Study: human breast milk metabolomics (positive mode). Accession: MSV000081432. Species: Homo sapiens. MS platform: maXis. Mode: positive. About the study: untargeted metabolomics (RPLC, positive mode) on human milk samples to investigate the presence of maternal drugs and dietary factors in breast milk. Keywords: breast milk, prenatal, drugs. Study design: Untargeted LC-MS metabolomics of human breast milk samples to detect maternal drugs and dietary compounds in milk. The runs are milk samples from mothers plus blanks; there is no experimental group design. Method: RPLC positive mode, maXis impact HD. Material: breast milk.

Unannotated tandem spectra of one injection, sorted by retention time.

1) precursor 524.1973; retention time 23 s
365.1097   2, 325.1105   2, 305.0701   3, 184.0741   14, 183.0843   9, 182.0816   71, 180.0519   4, 166.0596   10, 165.0553   100, 163.0592   12, 147.0446   14, 145.0488   3, 137.0795   9, 136.0763   77, 136.0448   2, 127.0374   4, 124.0485   3, 123.0438   25, 119.0487   11

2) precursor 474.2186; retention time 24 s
163.0612   9, 145.0518   7, 134.0452   2, 133.1032   10, 132.1022   100, 127.0389   3, 97.0302   3, 91.0413   3, 87.1002   6, 86.0967   30, 85.0294   3

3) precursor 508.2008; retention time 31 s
382.1326   3, 373.1689   2, 365.1049   4, 167.0903   12, 166.0866   92, 163.0616   8, 149.0594   10, 145.0489   3, 138.0562   2, 131.0493   5, 121.0841   10, 120.0813   100, 110.0727   3, 107.0507   2, 103.0535   7

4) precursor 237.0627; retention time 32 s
212.1059   87, 212.0746   39, 196.1114   100, 194.0974   53, 190.2434   39, 186.9702   35, 184.0813   35, 173.1165   42, 170.9988   59, 170.0647   39, 167.0722   59, 164.0274   38, 153.0292   39, 144.9837   37, 141.0668   48, 134.9966   44, 129.0710   56, 116.9857   62, 108.9547   41, 106.0692   47, 98.9753   41, 85.0321   45

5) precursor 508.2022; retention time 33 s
365.1043   3, 167.0909   10, 166.0869   81, 163.0599   3, 149.0611   8, 131.0491   6, 121.0837   13, 120.0815   100, 107.0497   3, 103.0550   5

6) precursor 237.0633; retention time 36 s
234.9920   46, 204.9241   48, 196.1142   100, 194.1019   41, 188.9226   60, 184.0759   41, 182.9966   38, 176.9825   64, 174.0934   51, 170.9122   64, 167.0735   39, 161.0169   38, 157.0674   44, 146.0243   47, 144.9798   39, 144.0565   40, 142.0688   42, 128.9854   38, 117.0250   38, 110.9798   46, 97.0271   70, 91.0502   39

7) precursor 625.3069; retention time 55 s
623.0298   34, 622.1078   2, 622.0286   100, 558.0155   6, 541.0096   6, 540.0065   13, 478.9893   3, 477.9894   7, 475.9922   7, 455.9862   5, 415.9738   4, 413.9775   2, 393.9697   5, 331.9555   3, 289.9460   3, 287.9451   2, 247.9317   2, 125.9937   2

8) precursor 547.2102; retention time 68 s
472.9398   10, 455.1317   9, 434.2122   11, 408.8946   11, 402.9872   9, 376.9649   10, 330.9992   13, 277.0026   12, 259.0061   10, 207.1384   12, 204.0885   10, 190.0834   14, 189.0709   10, 188.1846   9, 188.0703   100, 181.0812   10, 170.9993   11, 159.0985   10, 144.0852   9, 139.9774   10, 132.0840   9, 70.9346   9

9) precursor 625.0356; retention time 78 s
623.0305   34, 622.0298   100, 559.0188   2, 558.0154   6, 541.0085   4, 540.0062   18, 477.9885   10, 475.9933   4, 455.9857   4, 415.9728   2, 413.9758   3, 393.9683   5, 351.9576   2, 331.9523   3, 311.9503   2, 287.9476   2

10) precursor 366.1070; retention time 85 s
366.1096   100, 347.0997   55, 328.9084   46, 314.8790   48, 305.0856   51, 297.1158   49, 273.9802   55, 261.0157   41, 242.9382   41, 236.8851   42, 219.0458   43, 216.9854   47, 203.0504   46, 193.9434   45, 185.0427   65, 183.0095   46, 173.1295   55, 157.1434   72, 152.0594   66, 144.0660   43, 131.0829   48, 97.0311   52

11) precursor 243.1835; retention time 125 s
184.1898   3, 136.0519   5, 129.1059   5, 128.1076   17, 125.1257   4, 123.1435   4, 123.1168   37, 121.1010   7, 117.1133   5, 107.0933   4, 105.0664   4, 103.0960   8, 102.0916   100, 101.0208   4, 97.0252   4, 95.0849   4, 85.0633   5, 84.0831   12, 84.0616   3, 82.0737   7, 81.0711   12, 79.0588   4

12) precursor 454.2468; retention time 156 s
446.2319   12, 435.1777   11, 355.2120   11, 328.2365   11, 315.1629   16, 272.1220   13, 265.1182   13, 237.1640   13, 235.1460   16, 230.1479   17, 212.1368   11, 199.1084   19, 189.0889   14, 173.1279   18, 167.1129   12, 155.1204   11, 137.0805   16, 136.0759   76, 130.1079   13, 129.1028   100, 119.0474   11, 84.0803   17

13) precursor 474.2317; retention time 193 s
474.2344   14, 427.2728   12, 359.2508   11, 353.0886   17, 286.1232   19, 261.0671   11, 260.1111   100, 254.1503   12, 253.1689   13, 237.0503   12, 216.1223   11, 203.0569   44, 183.1466   16, 156.0795   12, 153.0439   13, 123.1164   20, 116.0422   11, 115.0390   13, 108.0540   11, 99.0425   11, 98.0362   13, 84.0870   13

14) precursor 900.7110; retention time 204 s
820.0779   19, 693.9261   17, 556.2908   23, 371.2298   34, 370.1743   24, 353.2153   27, 343.2347   35, 327.1633   18, 313.1566   21, 298.1814   32, 283.1421   20, 274.0920   23, 268.1319   19, 258.1487   22, 215.1416   20, 197.1695   33, 185.0922   19, 183.1483   17, 159.1155   17, 157.0935   25, 116.0699   100, 115.0379   18

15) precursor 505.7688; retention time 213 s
457.3225   24, 456.3157   88, 359.2672   26, 328.1679   46, 310.2097   34, 309.1238   32, 281.1313   33, 260.1956   53, 245.1284   31, 242.1819   32, 231.1155   27, 216.1237   34, 203.1234   32, 197.1292   85, 180.1029   36, 169.1330   61, 147.1127   100, 146.0619   39, 130.0873   32, 114.0919   26, 97.0271   24, 91.0426   31

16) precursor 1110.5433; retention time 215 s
1039.7218   3, 1039.2467   3, 1007.1045   2, 978.1896   3, 961.4664   3, 956.2557   2, 858.3817   3, 848.4659   2, 774.3625   3, 477.1962   2, 385.2385   4, 348.1562   3, 302.1717   3, 288.1794   3, 287.1794   12, 286.1763   100, 219.1188   5, 212.1428   3, 211.1447   16, 189.1239   7, 183.1484   12, 86.0967   3

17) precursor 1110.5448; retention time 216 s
1110.5404   8, 1083.0428   6, 1039.0006   6, 1009.5099   6, 977.7577   6, 942.7990   5, 931.9295   6, 902.5276   6, 718.8730   6, 659.2811   6, 643.9925   7, 605.3104   7, 386.2453   5, 385.2406   10, 287.1798   26, 286.1748   100, 226.1128   6, 212.1496   9, 211.1700   5, 211.1439   18, 183.1470   17, 50.9214   5

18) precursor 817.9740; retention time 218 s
760.4108   16, 759.4171   31, 711.9003   32, 711.4040   33, 661.3487   38, 660.3450   68, 607.3334   27, 606.8331   58, 606.3287   66, 552.3116   27, 453.2455   32, 423.2950   22, 400.2303   25, 383.2050   23, 354.1777   47, 311.2144   16, 310.2124   75, 226.1194   58, 213.1599   51, 211.1449   57, 185.1654   55, 183.1500   100

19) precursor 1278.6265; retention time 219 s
1278.6212   100, 1273.3109   11, 1272.6152   18, 1269.6776   12, 1269.0969   11, 1262.2866   12, 1184.2211   12, 1183.8995   12, 1172.2871   11, 1163.0221   10, 1159.5537   11, 980.8097   10, 979.4468   11, 907.8088   10, 858.3961   15, 743.2032   10, 672.8196   11, 286.1782   13, 204.0836   19, 183.1452   14, 138.0540   11, 86.0968   23

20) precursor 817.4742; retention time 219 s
759.4113   23, 711.8966   26, 711.3954   29, 661.3459   30, 660.3450   61, 607.3282   28, 606.8370   31, 606.3286   70, 453.2457   35, 423.2939   17, 400.2323   19, 383.2045   17, 354.1765   39, 311.2133   24, 310.2127   52, 226.1197   68, 213.1593   61, 211.1441   49, 198.1258   21, 185.1645   35, 183.1500   100, 175.1171   15

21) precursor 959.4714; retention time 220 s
859.3951   6, 858.9030   6, 858.4583   4, 858.3911   16, 823.4293   5, 800.8835   6, 729.3456   5, 495.2171   5, 386.2455   7, 288.1841   5, 287.1776   13, 286.1753   100, 272.1693   8, 270.1440   4, 217.0868   5, 211.1438   31, 204.0876   4, 189.1261   13, 183.1499   23, 171.1159   7, 143.1181   5, 86.0976   7

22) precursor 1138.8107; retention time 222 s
1138.8213   10, 1067.7372   6, 1067.5153   6, 1018.7711   7, 966.7161   6, 892.7604   5, 812.4141   6, 730.8127   5, 590.2751   8, 386.2570   12, 353.2629   6, 332.1917   9, 328.2167   6, 303.1735   7, 287.1785   19, 286.1774   100, 233.1686   15, 233.1249   5, 212.1512   12, 211.1455   39, 183.1495   18, 86.0967   8

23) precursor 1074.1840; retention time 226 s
1074.1907   4, 979.4716   7, 896.4529   4, 840.0429   4, 839.8588   5, 815.8320   4, 687.4099   4, 624.2659   4, 523.2229   6, 385.2448   17, 373.2396   5, 366.1357   4, 302.1735   5, 288.1844   7, 287.1774   28, 286.1762   100, 270.1427   4, 244.0935   5, 211.1446   28, 189.1247   5, 183.1508   19, 86.0957   3

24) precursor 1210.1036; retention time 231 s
1210.1072   12, 1068.5175   15, 1068.0106   18, 1053.5496   10, 1049.5056   10, 1048.8746   11, 995.1680   11, 952.4556   16, 911.9282   10, 910.9237   14, 866.8832   10, 753.3505   10, 686.4060   10, 682.3561   11, 385.2398   28, 287.1770   33, 286.1759   100, 274.0923   10, 211.1448   15, 187.1036   10, 183.1522   17, 96.9274   10

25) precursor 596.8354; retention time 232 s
592.3397   27, 507.2218   27, 488.2211   33, 460.2368   39, 454.2299   23, 410.1749   22, 341.1436   35, 339.1996   42, 285.2051   49, 267.1481   21, 245.1263   38, 244.1648   84, 226.1178   100, 217.1340   47, 199.1112   28, 185.0941   52, 171.1124   35, 169.1332   30, 157.1014   31, 129.1011   58, 120.0827   68, 115.0857   29

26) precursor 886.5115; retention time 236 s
731.8072   10, 688.8846   15, 688.4011   24, 687.8819   29, 687.3772   48, 469.2807   15, 400.2558   12, 399.2538   21, 381.2513   18, 341.1477   12, 323.1769   13, 310.2066   15, 287.1771   23, 286.1775   100, 244.1646   22, 227.1272   10, 216.1435   13, 215.1359   51, 203.0646   12, 187.1427   27, 177.1201   10, 123.1589   13

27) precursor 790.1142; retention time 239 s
770.4650   28, 753.4385   29, 640.3639   42, 583.3627   31, 582.3611   43, 507.2228   37, 484.7857   32, 475.7802   31, 454.2360   23, 339.2015   40, 286.1384   27, 245.1703   31, 245.1236   31, 244.1646   100, 226.1552   29, 226.1178   84, 217.1311   26, 181.0966   47, 171.1143   43, 147.1138   24, 129.1013   40, 86.0974   31

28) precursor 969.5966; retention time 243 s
685.4290   19, 684.4275   37, 681.0796   13, 666.4218   14, 661.0992   18, 660.0985   24, 659.0989   100, 656.4224   13, 585.3593   18, 571.3468   10, 568.3481   9, 567.3486   17, 557.3641   8, 553.3328   8, 472.2777   16, 454.2659   8, 385.0470   15, 355.0449   11, 333.0600   15, 311.0815   11, 286.1739   9, 284.1965   10

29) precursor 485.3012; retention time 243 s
403.0559   7, 388.0442   7, 387.0520   10, 386.0502   13, 385.0486   100, 370.0218   6, 369.0173   9, 367.0411   16, 349.0301   12, 333.0616   5, 312.0840   12, 311.0804   37, 284.1675   6, 218.0252   13, 183.1504   10, 173.0814   12, 157.0810   11, 156.0778   14, 156.0135   20, 127.0519   5, 108.0443   10, 97.0428   5

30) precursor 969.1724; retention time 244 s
684.4202   13, 681.0798   10, 677.1099   7, 663.0959   9, 662.0956   5, 661.0968   20, 660.1772   6, 660.1010   32, 659.1883   6, 659.0988   100, 532.5901   4, 513.0599   8, 454.2647   5, 387.0541   4, 386.0521   6, 385.0480   15, 373.1614   5, 371.0248   4, 334.0703   7, 333.0625   23, 311.0792   9, 286.1803   6

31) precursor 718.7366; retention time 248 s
583.3580   28, 582.3608   46, 508.2229   23, 507.2238   44, 341.1459   22, 339.2041   37, 310.2111   42, 245.1266   31, 244.1652   90, 231.1167   24, 226.1198   71, 217.1349   42, 203.1217   68, 198.1276   24, 197.1294   50, 169.1350   30, 156.1218   29, 155.1185   100, 129.1026   55, 120.0790   23, 110.0959   22, 86.0959   27

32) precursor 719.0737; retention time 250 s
640.3948   19, 582.3653   20, 545.2922   19, 525.3359   18, 507.2186   37, 438.3016   19, 353.2185   21, 339.2040   25, 310.2130   22, 245.1311   30, 244.1665   42, 231.1212   21, 226.1174   85, 218.1373   19, 217.1358   37, 203.1217   100, 197.1302   56, 169.1352   41, 158.0999   36, 155.1181   68, 129.1014   36, 84.0816   22

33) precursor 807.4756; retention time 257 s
784.4462   18, 661.8917   17, 648.4667   20, 567.2720   17, 533.3012   21, 392.2377   17, 323.1707   33, 287.1748   25, 286.1751   81, 245.1347   46, 244.1298   100, 226.1599   43, 226.1181   18, 215.1390   62, 188.1530   20, 187.1474   42, 159.0911   33, 147.0745   17, 130.0490   19, 129.1033   21, 126.0641   16, 120.0223   18

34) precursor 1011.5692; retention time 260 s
889.5493   27, 884.5073   36, 770.4169   25, 753.3903   29, 677.3916   23, 622.3601   22, 566.3246   42, 523.3188   23, 488.2868   28, 453.2464   37, 410.2407   28, 367.2356   35, 318.1800   52, 268.1646   100, 226.1184   76, 213.1595   25, 198.1277   32, 177.1053   30, 169.1327   35, 169.0988   66, 141.1029   29, 138.0591   26

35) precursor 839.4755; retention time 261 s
836.5064   41, 835.5113   39, 729.3990   50, 723.4200   40, 722.4279   58, 523.3300   86, 448.2276   41, 418.2617   52, 372.1468   47, 361.7190   71, 327.2122   66, 326.2001   100, 298.1765   44, 282.1783   44, 243.1084   48, 211.1449   42, 205.1188   57, 197.1318   45, 169.1340   61, 136.0765   53, 110.0729   48, 101.0726   37

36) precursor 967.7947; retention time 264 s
732.3369   25, 569.3491   25, 508.2303   17, 507.2239   53, 454.2640   22, 441.2514   19, 341.1466   23, 339.2032   46, 328.1685   27, 327.2020   21, 316.1856   18, 310.2095   18, 245.1265   22, 230.1196   17, 229.1540   25, 228.1318   17, 227.1217   18, 226.1201   100, 198.1250   38, 169.1315   32, 168.0656   20, 101.0702   21

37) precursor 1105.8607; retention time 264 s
792.4860   16, 788.4266   15, 481.3179   15, 396.2264   22, 366.1404   100, 336.1679   19, 326.1885   18, 325.1843   54, 274.0943   28, 233.1279   16, 211.1448   16, 204.1169   17, 204.0870   72, 197.1306   19, 187.0824   21, 186.0764   74, 185.1644   20, 183.1482   17, 168.0654   32, 144.0639   28, 138.0547   33, 126.0561   33

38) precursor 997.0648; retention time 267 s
659.8889   36, 594.8189   36, 572.8340   49, 572.3179   71, 495.2935   38, 426.2348   56, 408.2200   37, 396.2237   38, 379.2008   35, 325.1802   54, 298.1726   71, 280.1660   63, 230.1143   51, 211.1460   42, 205.1194   53, 200.1442   36, 197.1261   88, 183.1491   99, 169.1325   100, 136.0765   58, 110.0707   37, 86.0977   37

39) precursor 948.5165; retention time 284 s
572.3295   36, 507.2226   35, 410.2376   50, 399.2235   32, 367.2354   38, 318.1487   28, 286.1402   50, 268.1297   32, 261.1273   42, 252.1358   28, 245.1299   37, 240.1393   28, 227.1061   40, 226.1196   100, 211.1440   48, 210.0956   28, 198.1228   37, 185.0930   64, 183.1501   96, 169.0959   47, 120.0794   39, 86.0993   36

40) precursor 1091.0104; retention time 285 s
679.3785   12, 453.2422   10, 437.2511   12, 436.2571   20, 339.2055   11, 324.2223   11, 323.1721   17, 292.1066   11, 245.1339   17, 244.1308   100, 227.1191   11, 227.0997   10, 226.1198   35, 211.1425   11, 204.0880   11, 184.1514   17, 183.1501   16, 147.0751   21, 138.0557   18, 126.0560   13, 115.0849   14, 110.0700   10

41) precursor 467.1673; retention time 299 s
467.1671   100, 465.1478   10, 415.0394   9, 406.8312   9, 387.8646   10, 344.0692   8, 281.0769   13, 271.1024   8, 265.1194   8, 245.0498   9, 243.0189   11, 217.0002   10, 197.9979   10, 189.0364   9, 177.0937   8, 171.0435   10, 170.9967   8, 169.0528   8, 165.0934   8, 135.0775   10, 129.0562   10, 107.0871   9

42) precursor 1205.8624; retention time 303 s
1143.6500   21, 946.5338   21, 511.2876   28, 507.2224   22, 453.2404   24, 436.2548   32, 399.2225   21, 381.2151   22, 344.2022   20, 342.1872   31, 323.1687   35, 298.1762   20, 287.1447   24, 286.1385   23, 268.1274   32, 260.1104   20, 226.1196   100, 211.1437   46, 204.0865   20, 198.1245   34, 183.1485   42, 115.0864   42

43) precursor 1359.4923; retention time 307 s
1172.6071   38, 1171.6045   71, 1167.6239   61, 1143.6249   38, 578.2943   65, 566.3268   41, 480.3157   40, 473.2377   67, 465.2149   64, 453.2425   55, 410.2390   47, 367.2321   63, 340.1872   42, 340.1621   38, 282.1848   38, 268.1691   36, 245.1282   53, 244.1672   47, 226.1182   100, 211.1458   58, 183.1490   59, 169.1347   37

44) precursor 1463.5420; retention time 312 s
1364.7649   38, 1363.7174   46, 890.5566   29, 805.3987   28, 713.4070   35, 480.3214   68, 473.2385   36, 471.2578   30, 436.2538   46, 410.2375   42, 367.2311   48, 344.1933   42, 341.1839   36, 340.1611   30, 282.1772   33, 244.1619   33, 228.1770   29, 226.1194   100, 217.1340   31, 211.1410   55, 183.1515   42, 138.0570   29

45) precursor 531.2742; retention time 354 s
438.1974   3, 437.1923   10, 263.1278   7, 237.1729   2, 171.1179   2, 135.0813   7, 134.0673   3, 133.0658   19, 129.0552   2, 120.0888   17, 119.0859   100, 111.0445   2, 107.0862   3, 105.0705   2, 104.0630   4, 91.0547   2

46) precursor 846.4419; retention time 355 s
438.1998   5, 437.1927   40, 432.2374   11, 417.2127   5, 416.2136   11, 415.2129   58, 397.1983   5, 295.1185   5, 283.1518   4, 282.1414   5, 281.1382   23, 226.1184   7, 148.0686   8, 147.0664   10, 136.0824   7, 135.0801   51, 129.0569   7, 124.0961   4, 120.0875   22, 119.0853   100, 87.0557   4, 62.9145   4

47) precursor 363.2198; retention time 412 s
361.2392   6, 305.0835   6, 259.0956   6, 252.2589   6, 223.2167   6, 211.0619   5, 195.0392   6, 193.1249   6, 185.1401   5, 178.0313   5, 177.0241   11, 164.0784   5, 155.0746   5, 150.8534   5, 123.0156   5, 111.0416   5, 109.0274   6, 108.0023   6, 106.9965   10, 106.0032   9, 105.0005   100, 102.9499   5

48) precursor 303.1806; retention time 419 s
303.1783   11, 292.9505   10, 237.1017   10, 233.1249   10, 220.8856   10, 219.0842   16, 171.0147   100, 164.9851   10, 161.0952   13, 155.0498   12, 155.0213   22, 154.9409   13, 153.0040   28, 146.9724   11, 140.0139   11, 138.0099   10, 137.0103   31, 122.0145   17, 121.0137   24, 119.0000   13, 113.0589   13, 109.1000   10

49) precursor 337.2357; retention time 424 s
309.1366   16, 291.1249   53, 275.1547   10, 273.1158   31, 272.1002   8, 271.0991   34, 269.0841   16, 257.1417   8, 255.1031   26, 253.0875   15, 251.0722   11, 249.0580   6, 221.1162   100, 221.0473   7, 207.0839   10, 205.0687   15, 201.0237   6, 179.0511   11, 174.9892   8, 165.0357   14, 148.9604   7, 144.9597   6

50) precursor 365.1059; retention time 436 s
365.1053   100, 363.1610   9, 347.1585   9, 347.0910   19, 318.8990   9, 301.1848   10, 297.1174   11, 296.8795   9, 274.3424   9, 265.0521   9, 252.0632   11, 246.0246   10, 243.0560   9, 220.1505   9, 199.0734   11, 185.0466   14, 180.0074   10, 175.1494   12, 174.9706   9, 147.0109   9, 133.1025   12, 90.9757   9

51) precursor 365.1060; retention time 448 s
365.1033   100, 345.2390   10, 309.1964   9, 305.0836   10, 293.2023   9, 279.0543   9, 254.9021   8, 247.1265   9, 226.1009   10, 220.8886   12, 217.0763   10, 213.9684   9, 197.1290   11, 179.1471   10, 173.9466   8, 168.9597   10, 162.9981   10, 158.9678   11, 135.1353   9, 123.0443   12, 117.0703   11, 91.9782   12

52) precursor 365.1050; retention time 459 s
365.1053   100, 363.2481   11, 363.1875   9, 351.3637   15, 314.1494   11, 307.1320   8, 307.0693   11, 293.1775   10, 273.1091   9, 259.7391   8, 235.0652   12, 232.8700   11, 228.0388   10, 205.0864   8, 203.0504   11, 202.1083   10, 199.0285   9, 191.0394   9, 185.0373   10, 176.1531   10, 163.1452   9, 125.1012   11

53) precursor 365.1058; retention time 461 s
365.1037   100, 345.2093   9, 341.2467   8, 336.1689   8, 317.2057   8, 299.1426   10, 299.0892   8, 284.2616   8, 275.0143   11, 264.2079   9, 250.1668   8, 240.9809   8, 203.0560   8, 181.0945   8, 160.9689   9, 158.9627   11, 153.0587   11, 149.0266   22, 145.0315   9, 143.0300   11, 132.9924   10, 119.0920   14

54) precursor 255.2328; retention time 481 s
170.0974   16, 167.1412   13, 149.1327   38, 139.1119   17, 135.1172   43, 125.0981   16, 123.1174   15, 121.1017   53, 120.0815   32, 111.1160   14, 111.0805   22, 109.1018   14, 107.0854   100, 105.0690   24, 97.1014   24, 97.0643   29, 95.0854   40, 93.0704   44, 91.0551   36, 83.0849   27, 83.0497   22, 81.0705   23

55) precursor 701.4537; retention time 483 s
662.8643   3, 396.2362   3, 375.2958   3, 375.2218   3, 374.2729   3, 374.2119   8, 373.2112   100, 368.1891   4, 367.2030   4, 353.2615   4, 328.2263   3, 327.2250   11, 313.1322   4, 300.2044   4, 233.1705   3, 185.0737   4, 184.0732   70, 166.0885   3, 139.0735   3, 124.9977   7, 118.0143   3, 104.1069   3

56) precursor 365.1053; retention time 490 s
365.1055   100, 359.2400   10, 347.1181   11, 337.2010   10, 322.2401   15, 305.0891   9, 304.2338   9, 257.2562   10, 245.0623   11, 244.9317   9, 238.8568   10, 233.0826   8, 207.9433   11, 198.1407   12, 189.1704   9, 188.1084   10, 188.0566   14, 157.8446   9, 120.9913   9, 110.9768   12, 93.0720   9, 90.9763   10

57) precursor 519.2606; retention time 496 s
519.2595   100, 517.3379   3, 506.8838   3, 419.7138   3, 399.0823   3, 325.2078   4, 324.9157   3, 319.2365   3, 305.1706   3, 286.0948   3, 272.9910   3, 251.0522   3, 242.2882   3, 240.0903   4, 233.1341   3, 205.1264   3, 194.0765   3, 189.0446   3, 172.1005   3, 170.1297   3, 166.1013   3, 113.0617   3

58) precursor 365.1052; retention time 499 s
365.1035   100, 347.0985   10, 338.2046   7, 337.2004   10, 320.1975   8, 307.2299   6, 266.1376   7, 235.0655   7, 226.9597   10, 203.0629   8, 195.0637   7, 193.1693   9, 183.0070   8, 175.1601   10, 162.1365   7, 126.0971   7, 123.1171   8, 119.0835   7, 114.0913   8, 109.1001   8, 90.9750   11, 90.9460   7

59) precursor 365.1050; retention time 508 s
365.1067   100, 347.0941   16, 345.2131   9, 333.2670   10, 307.1251   10, 302.1464   10, 262.3245   9, 259.0221   11, 252.8749   11, 248.9704   9, 237.1208   14, 222.9080   10, 217.0323   10, 200.9203   11, 167.1430   12, 166.0961   11, 142.9849   10, 135.1191   11, 121.1049   9, 120.0702   11, 116.9821   9, 93.0681   9

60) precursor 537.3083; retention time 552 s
537.3118   100, 494.3863   10, 491.2267   12, 405.1874   11, 394.4381   10, 368.1180   10, 367.3556   11, 363.1615   10, 356.1948   10, 315.3029   10, 303.1635   14, 299.1069   11, 293.0528   12, 262.8692   10, 256.2594   12, 252.8784   11, 238.1415   11, 184.8896   22, 172.1008   10, 158.0844   11, 153.0712   11, 90.9782   13

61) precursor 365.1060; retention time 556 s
365.1054   100, 363.2486   3, 349.2657   5, 347.0938   10, 342.8684   4, 326.1855   4, 305.1811   4, 305.0840   6, 253.1470   3, 203.0497   5, 200.8641   3, 197.1319   3, 196.0811   4, 184.8922   7, 171.1138   3, 170.1220   3, 158.0819   4, 149.0231   4, 123.1193   4, 116.9865   4, 97.1036   4, 90.9753   4

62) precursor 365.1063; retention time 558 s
365.1056   100, 363.2682   6, 347.0998   6, 331.1623   4, 327.2372   5, 317.1977   5, 307.0940   4, 305.0943   4, 263.2818   5, 225.1098   4, 209.0196   5, 203.0522   4, 194.9832   4, 185.8876   4, 185.0388   4, 184.8879   4, 175.1496   4, 172.9624   4, 172.0956   4, 161.0159   4, 132.8689   4, 101.0588   5

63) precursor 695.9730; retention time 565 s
693.4650   23, 481.2560   20, 475.3047   31, 417.2523   33, 365.1069   21, 356.9651   19, 319.2161   28, 311.2962   28, 310.8860   20, 304.6751   20, 287.1793   22, 277.1061   20, 269.0583   20, 221.0932   21, 220.9839   19, 203.1322   40, 184.8893   26, 183.0627   19, 145.0846   35, 117.0912   48, 115.0754   23, 87.0443   100
